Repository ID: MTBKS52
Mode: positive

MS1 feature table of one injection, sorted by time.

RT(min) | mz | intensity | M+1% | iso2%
16.79 | 702.701 | 2.5e1 | - | -
16.79 | 541.129 | 2.2e1 | - | -
16.79 | 532.483 | 2.0e1 | - | -
16.80 | 662.659 | 3.8e1 | - | -
16.80 | 660.648 | 3.7e1 | - | -
16.80 | 479.427 | 1.8e1 | - | -
16.80 | 527.430 | 1.4e1 | - | -
16.81 | 538.162 | 4.5e1 | 43 | -
16.81 | 359.233 | 1.3e1 | - | -
16.81 | 711.642 | 1.2e1 | - | -
16.82 | 617.579 | 3.5e1 | - | -
16.82 | 619.601 | 2.9e1 | - | -
16.82 | 581.590 | 2.8e1 | - | -
16.82 | 546.499 | 2.8e1 | - | -
16.82 | 659.612 | 2.5e1 | - | -
16.82 | 539.534 | 2.4e1 | - | -
16.82 | 687.650 | 1.6e1 | - | -
16.83 | 595.594 | 4.6e1 | - | -
16.83 | 554.566 | 4.2e1 | - | -
16.83 | 704.698 | 3.2e1 | - | -
16.83 | 614.557 | 3.0e1 | - | -
16.83 | 672.635 | 2.2e1 | - | -
16.83 | 706.727 | 1.5e1 | - | -
16.83 | 184.984 | 1.1e1 | - | -
16.83 | 723.612 | 9.1e0 | - | -
16.84 | 624.637 | 4.2e1 | - | -
16.84 | 536.521 | 3.8e1 | - | -
16.84 | 628.579 | 3.4e1 | - | -
16.84 | 102.132 | 3.3e1 | - | -
16.84 | 273.171 | 3.2e1 | - | -
16.84 | 504.442 | 1.0e1 | - | -
16.84 | 173.085 | 9.1e0 | - | -
16.84 | 589.540 | 3.1e1 | - | -
16.84 | 112.090 | 2.5e1 | - | -
16.84 | 585.501 | 2.0e1 | - | -
16.84 | 103.960 | 1.8e1 | - | -
16.84 | 686.537 | 8.1e0 | - | -
16.85 | 621.607 | 4.1e1 | - | -
16.85 | 524.510 | 3.5e1 | - | -
16.85 | 217.108 | 2.6e1 | - | -
16.85 | 600.553 | 2.2e1 | - | -
16.85 | 506.459 | 1.3e1 | - | -
16.85 | 495.467 | 1.3e1 | - | -
16.85 | 465.410 | 1.1e1 | - | -
16.86 | 575.520 | 3.7e1 | - | -
16.86 | 136.027 | 3.2e1 | - | -
16.86 | 583.600 | 2.3e1 | - | -
16.86 | 339.352 | 1.5e1 | - | -
16.86 | 492.443 | 1.4e1 | - | -
16.86 | 746.749 | 1.4e1 | - | -
16.87 | 595.605 | 3.5e1 | - | -
16.87 | 633.609 | 3.3e1 | - | -
16.87 | 686.665 | 3.0e1 | - | -
16.87 | 102.094 | 1.8e1 | - | -
16.87 | 734.746 | 1.4e1 | - | -
16.87 | 438.395 | 1.2e1 | - | -
16.88 | 525.513 | 2.3e1 | - | -
16.88 | 484.484 | 1.6e1 | - | -
16.88 | 515.433 | 1.5e1 | - | -
16.88 | 489.416 | 1.2e1 | - | -
16.88 | 447.374 | 9.4e0 | - | -
16.89 | 562.533 | 3.9e1 | - | -
16.89 | 640.638 | 3.0e1 | - | -
16.89 | 691.694 | 2.2e1 | - | -
16.89 | 517.454 | 1.9e1 | - | -
16.89 | 542.474 | 1.4e1 | - | -
16.89 | 236.173 | 6.1e0 | - | -
16.90 | 644.597 | 3.2e1 | - | -
16.90 | 619.578 | 3.1e1 | - | -
16.90 | 599.522 | 2.1e1 | - | -
16.90 | 491.439 | 1.5e1 | - | -
16.90 | 664.679 | 3.5e1 | - | -
16.90 | 637.635 | 3.3e1 | - | -
16.90 | 621.616 | 3.3e1 | - | -
16.90 | 649.640 | 2.7e1 | - | -
16.90 | 549.506 | 2.7e1 | - | -
16.90 | 498.508 | 1.9e1 | - | -
16.90 | 477.415 | 1.5e1 | - | -
16.91 | 610.619 | 4.7e1 | - | -
16.91 | 593.573 | 3.7e1 | - | -
16.91 | 563.531 | 3.4e1 | - | -
16.91 | 690.691 | 3.2e1 | - | -
16.91 | 581.580 | 3.1e1 | - | -
16.91 | 509.479 | 2.0e1 | - | -
16.91 | 701.676 | 1.4e1 | - | -
16.92 | 582.600 | 4.4e1 | - | -
16.92 | 514.535 | 1.4e1 | - | -
16.92 | 719.708 | 1.3e1 | - | -
16.93 | 102.128 | 4.4e1 | - | -
16.93 | 568.585 | 4.1e1 | - | -
16.93 | 591.556 | 3.6e1 | - | -
16.93 | 633.620 | 2.4e1 | - | -
16.93 | 514.545 | 1.1e1 | - | -
16.93 | 331.210 | 1.0e1 | - | -
16.94 | 588.549 | 3.6e1 | - | -
16.94 | 660.636 | 3.6e1 | - | -
16.94 | 158.969 | 1.2e1 | - | -
16.94 | 489.413 | 9.1e0 | - | -
16.95 | 602.561 | 4.3e1 | - | -
16.95 | 534.511 | 2.6e1 | - | -
16.95 | 671.636 | 1.4e1 | - | -
16.95 | 679.689 | 2.3e1 | - | -
16.95 | 686.636 | 2.2e1 | - | -
16.95 | 629.578 | 2.1e1 | - | -
16.95 | 543.467 | 1.8e1 | - | -
16.96 | 605.584 | 3.5e1 | - | -
16.96 | 112.090 | 2.3e1 | - | -
16.96 | 102.087 | 2.1e1 | - | -
16.96 | 511.512 | 1.7e1 | - | -
16.97 | 146.982 | 2.8e1 | - | -
16.98 | 664.664 | 3.4e1 | - | -
16.98 | 527.427 | 1.7e1 | - | -
16.98 | 669.626 | 1.0e1 | - | -
16.99 | 726.698 | 1.5e1 | - | -
17.01 | 211.171 | 2.9e1 | - | -
17.01 | 697.660 | 2.2e1 | - | -
17.01 | 279.165 | 6.1e0 | - | -
17.01 | 658.619 | 4.1e1 | - | -
17.02 | 704.685 | 3.5e1 | - | -
17.02 | 612.642 | 2.0e1 | - | -
17.02 | 215.127 | 1.9e1 | - | -
17.02 | 476.432 | 1.3e1 | - | -
17.03 | 522.495 | 3.9e1 | - | -
17.03 | 613.559 | 2.7e1 | - | -
17.03 | 496.475 | 2.5e1 | - | -
17.03 | 170.099 | 1.4e1 | - | -
17.04 | 102.132 | 4.2e1 | - | -
17.04 | 586.535 | 4.0e1 | - | -
17.04 | 740.720 | 1.9e1 | - | -
17.05 | 548.512 | 4.7e1 | - | -
17.05 | 521.488 | 3.7e1 | - | -
17.05 | 656.604 | 2.8e1 | - | -
17.05 | 519.465 | 2.8e1 | - | -
17.05 | 484.488 | 2.0e1 | - | -
17.05 | 530.464 | 1.7e1 | - | -
17.05 | 326.883 | 1.5e1 | - | -
17.05 | 745.638 | 1.0e1 | - | -
17.06 | 672.645 | 4.4e1 | - | -
17.06 | 526.534 | 3.5e1 | - | -
17.06 | 537.523 | 3.2e1 | - | -
17.06 | 103.958 | 3.0e1 | - | -
17.06 | 516.457 | 1.4e1 | - | -
17.06 | 635.621 | 4.4e1 | - | -
17.06 | 545.478 | 2.6e1 | - | -
17.06 | 514.544 | 1.4e1 | - | -
17.07 | 579.567 | 4.5e1 | - | -
17.07 | 273.171 | 3.6e1 | - | -
17.07 | 647.617 | 3.5e1 | - | -
17.07 | 702.673 | 3.3e1 | - | -
17.07 | 663.657 | 3.3e1 | - | -
17.07 | 645.621 | 3.3e1 | - | -
17.07 | 558.505 | 2.2e1 | - | -
17.07 | 511.503 | 2.0e1 | - | -
17.07 | 443.332 | 1.7e1 | - | -
17.07 | 748.756 | 1.7e1 | - | -
17.08 | 508.482 | 4.7e1 | - | -
17.08 | 688.664 | 4.5e1 | - | -
17.08 | 505.441 | 2.1e1 | - | -
17.08 | 543.453 | 1.9e1 | - | -
17.08 | 669.605 | 1.7e1 | - | -
17.09 | 111.094 | 3.5e1 | - | -
17.09 | 537.513 | 3.4e1 | - | -
17.09 | 523.493 | 2.9e1 | - | -
17.09 | 506.465 | 2.3e1 | - | -
17.09 | 518.472 | 1.8e1 | - | -
17.09 | 149.025 | 1.5e1 | - | -
17.09 | 755.728 | 1.2e1 | - | -
17.10 | 554.573 | 4.4e1 | 39 | -
17.10 | 567.570 | 3.5e1 | - | -
17.10 | 587.524 | 3.1e1 | - | -
17.10 | 136.025 | 2.7e1 | - | -
17.10 | 498.499 | 2.4e1 | - | -
17.10 | 129.990 | 2.4e1 | - | -
17.10 | 503.443 | 2.2e1 | - | -
17.10 | 643.599 | 2.2e1 | - | -
17.10 | 756.730 | 1.7e1 | - | -
17.10 | 111.020 | 1.2e1 | - | -
17.11 | 563.525 | 4.7e1 | - | -
17.11 | 586.542 | 3.3e1 | - | -
17.11 | 487.374 | 2.2e1 | - | -
17.11 | 509.478 | 2.2e1 | - | -
17.11 | 158.967 | 2.2e1 | - | -
17.11 | 497.484 | 2.2e1 | - | -
17.12 | 524.513 | 4.7e1 | 51 | -
17.12 | 575.531 | 4.1e1 | - | -
17.12 | 546.505 | 3.5e1 | - | -
17.12 | 541.435 | 1.4e1 | - | -
17.12 | 393.308 | 1.3e1 | - | -
17.12 | 146.983 | 4.5e1 | - | -
17.12 | 535.497 | 4.1e1 | - | -
17.12 | 692.704 | 4.1e1 | - | -
17.12 | 704.699 | 4.1e1 | - | -
17.12 | 510.500 | 3.3e1 | - | -
17.12 | 684.631 | 3.2e1 | - | -
17.12 | 661.642 | 3.0e1 | - | -
17.12 | 520.470 | 2.6e1 | - | -
17.12 | 102.092 | 2.5e1 | - | -
17.12 | 699.662 | 2.1e1 | - | -
17.12 | 740.710 | 1.9e1 | - | -
17.12 | 611.505 | 1.4e1 | - | -
